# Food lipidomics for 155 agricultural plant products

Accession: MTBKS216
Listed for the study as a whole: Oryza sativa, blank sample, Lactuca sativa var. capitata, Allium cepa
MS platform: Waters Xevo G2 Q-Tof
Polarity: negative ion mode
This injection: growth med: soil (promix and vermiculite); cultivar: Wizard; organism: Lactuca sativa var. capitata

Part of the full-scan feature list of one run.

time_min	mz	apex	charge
14.32	189.862	2.3e2	-
14.33	112.999	2.3e2	-
14.34	166.908	2.4e2	-
14.34	141.870	3.0e2	-
14.35	162.839	2.8e2	-
14.36	197.807	2.0e2	-
14.36	142.882	4.1e2	-
14.37	189.862	2.4e2	-
14.37	110.039	1.6e2	-
14.37	182.921	5.5e2	-
14.38	109.040	6.7e2	-
14.38	136.862	3.5e2	-
14.38	320.715	2.2e2	-
14.38	278.743	1.7e2	-
14.39	168.887	3.8e2	-
14.39	160.843	5.4e2	-
14.39	180.841	5.1e2	-
14.39	232.760	3.4e2	-
14.39	320.721	2.3e2	-
14.40	186.855	1.7e2	-
14.40	137.006	2.9e2	-
14.40	313.056	1.5e2	-
14.41	252.995	1.8e2	-
14.42	671.457	2.0e2	-
14.42	168.903	2.2e2	-
14.42	106.042	2.0e2	-
14.43	295.039	2.9e2	-
14.43	214.880	2.4e2	-
14.43	299.000	1.8e2	-
14.43	210.951	5.9e2	-
14.44	206.975	3.0e2	-
14.44	276.742	2.1e2	-
14.45	106.038	2.5e2	-
14.45	134.864	6.3e2	-
14.46	341.050	2.5e2	-
14.46	322.719	1.9e2	-
14.46	691.446	1.8e2	-
